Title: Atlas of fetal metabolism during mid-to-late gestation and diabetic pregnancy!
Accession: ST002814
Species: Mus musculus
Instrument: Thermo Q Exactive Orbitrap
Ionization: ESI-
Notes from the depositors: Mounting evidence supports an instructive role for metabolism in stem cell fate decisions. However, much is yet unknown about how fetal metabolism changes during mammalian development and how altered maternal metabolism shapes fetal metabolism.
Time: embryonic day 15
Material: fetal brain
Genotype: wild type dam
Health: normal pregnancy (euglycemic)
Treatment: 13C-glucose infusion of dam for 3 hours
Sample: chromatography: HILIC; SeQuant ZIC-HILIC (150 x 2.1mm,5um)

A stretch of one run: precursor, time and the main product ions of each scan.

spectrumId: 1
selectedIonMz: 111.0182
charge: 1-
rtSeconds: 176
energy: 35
mz: [111.018, 83.012, 71.045, 55.018]
intensity: [1000, 70, 19, 19]

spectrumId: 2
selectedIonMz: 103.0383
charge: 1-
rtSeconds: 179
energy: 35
mz: [103.038, 57.033, 60.008, 59.012, 101.022, 85.028]
intensity: [1000, 497, 63, 56, 35, 27]

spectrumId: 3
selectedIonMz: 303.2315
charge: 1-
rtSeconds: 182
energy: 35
mz: [61.987, 227.890, 123.931, 198.961, 132.998]
intensity: [1000, 734, 721, 721, 654]

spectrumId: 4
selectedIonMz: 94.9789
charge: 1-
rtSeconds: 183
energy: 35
mz: [76.968, 94.979]
intensity: [1000, 823]

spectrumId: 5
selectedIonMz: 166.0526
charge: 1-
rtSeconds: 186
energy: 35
mz: [81.951, 150.987, 153.005, 71.012, 121.937]
intensity: [1000, 102, 97, 68, 52]

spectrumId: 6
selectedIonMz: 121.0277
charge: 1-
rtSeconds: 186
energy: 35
mz: [121.028, 93.033, 108.020, 91.241, 87.168]
intensity: [1000, 75, 33, 17, 17]

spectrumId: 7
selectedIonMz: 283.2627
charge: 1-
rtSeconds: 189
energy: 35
mz: [283.263, 91.245]
intensity: [1000, 11]

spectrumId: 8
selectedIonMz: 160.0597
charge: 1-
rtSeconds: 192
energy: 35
mz: [160.060, 88.039, 116.070, 60.992, 72.044, 71.012, 98.059, 72.968, 89.023, 59.012, 116.034, 89.042, 142.049]
intensity: [1000, 924, 396, 262, 160, 93, 88, 65, 61, 57, 56, 46, 40]

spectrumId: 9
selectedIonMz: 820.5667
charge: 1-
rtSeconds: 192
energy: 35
mz: [281.247, 255.232, 124.999, 78.957, 152.994, 163.015, 179.010, 253.216]
intensity: [1000, 856, 475, 199, 114, 72, 64, 53]

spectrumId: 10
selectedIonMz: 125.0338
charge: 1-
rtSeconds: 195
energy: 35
mz: [125.034, 97.027, 111.971]
intensity: [1000, 157, 155]

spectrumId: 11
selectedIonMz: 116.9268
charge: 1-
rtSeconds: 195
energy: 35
mz: [73.028, 60.992, 87.044, 59.012, 116.926, 71.049, 72.968, 71.012, 81.899, 57.006]
intensity: [1000, 553, 323, 311, 259, 161, 149, 61, 47, 44]

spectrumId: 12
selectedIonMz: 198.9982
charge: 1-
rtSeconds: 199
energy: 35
mz: [128.995, 68.994, 58.992, 146.986]
intensity: [1000, 238, 201, 135]
